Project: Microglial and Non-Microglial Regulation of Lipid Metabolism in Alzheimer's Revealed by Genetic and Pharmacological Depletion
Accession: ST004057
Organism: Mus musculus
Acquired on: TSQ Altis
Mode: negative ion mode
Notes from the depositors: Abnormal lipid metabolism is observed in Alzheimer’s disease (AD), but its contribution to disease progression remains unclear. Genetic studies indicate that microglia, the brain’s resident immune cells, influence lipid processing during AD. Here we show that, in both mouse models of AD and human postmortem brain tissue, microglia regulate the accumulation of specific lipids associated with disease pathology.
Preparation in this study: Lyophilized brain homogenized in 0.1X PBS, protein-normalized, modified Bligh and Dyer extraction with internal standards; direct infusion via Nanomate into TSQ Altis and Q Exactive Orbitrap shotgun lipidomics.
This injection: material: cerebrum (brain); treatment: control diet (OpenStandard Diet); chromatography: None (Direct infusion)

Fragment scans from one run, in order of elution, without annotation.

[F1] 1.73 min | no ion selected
537.2500, 26;
550.4394, 55;
564.3655, 100;
592.6708, 29;
702.5845, 40;
723.5000, 37;
730.2504, 30;
736.8625, 48;
853.3236, 18;
858.2504, 49

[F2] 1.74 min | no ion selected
525.1669, 38;
550.6134, 74;
564.5276, 100;
565.6671, 40;
579.5833, 43;
621.7531, 55;
639.0000, 54;
728.8336, 32;
766.4167, 35;
857.2542, 49

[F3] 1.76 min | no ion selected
551.4180, 16;
564.4456, 100;
577.2500, 21;
711.0422, 44;
715.9106, 29;
724.6668, 30;
728.1667, 24;
732.9167, 16;
745.0866, 18;
753.1684, 89

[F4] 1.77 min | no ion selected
503.1763, 31;
550.6926, 33;
572.1694, 39;
634.4212, 58;
646.8036, 70;
699.1667, 37;
739.1667, 41;
763.2510, 44;
779.0018, 44;
795.5852, 100

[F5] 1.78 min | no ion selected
564.5354, 100;
589.4167, 41;
630.6458, 36;
679.5000, 28;
700.8336, 30;
762.3424, 42;
794.2500, 37;
812.3351, 47;
834.4167, 27;
851.2515, 45

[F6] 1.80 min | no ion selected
518.0833, 8;
550.6365, 10;
564.5727, 100;
565.5007, 24;
650.9213, 13;
667.3333, 8;
753.8333, 15;
766.3382, 18;
818.5837, 25;
834.7500, 10

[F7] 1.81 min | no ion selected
511.0833, 72;
537.6353, 31;
544.8359, 34;
564.4296, 75;
565.4378, 65;
587.0002, 26;
608.6709, 33;
730.3351, 100;
764.5838, 68;
776.2500, 41

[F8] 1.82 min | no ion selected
502.6713, 69;
550.4099, 82;
700.6672, 95;
702.5121, 92;
714.9171, 53;
729.3351, 100;
760.8954, 97;
763.4167, 55;
813.3351, 57;
846.8334, 78

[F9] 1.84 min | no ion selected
537.0833, 20;
550.4197, 36;
561.1667, 19;
564.6611, 32;
571.1692, 24;
687.0000, 21;
689.7554, 33;
693.3379, 19;
762.5008, 100;
774.0837, 26

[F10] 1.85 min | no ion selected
550.5953, 94;
564.5881, 100;
604.8340, 17;
681.0835, 16;
688.5833, 24;
700.4167, 16;
701.7565, 37;
811.8337, 17;
856.9352, 27;
879.8334, 26

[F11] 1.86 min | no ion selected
550.5243, 78;
564.6283, 100;
615.2607, 19;
646.6669, 34;
730.3357, 34;
732.2517, 23;
753.1456, 43;
760.0858, 20;
763.0000, 37;
815.9167, 21

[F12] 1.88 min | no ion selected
517.1677, 34;
564.3984, 56;
584.7500, 37;
646.5031, 74;
659.0000, 36;
660.0110, 90;
663.6667, 51;
675.1667, 100;
762.4568, 38;
854.2500, 36
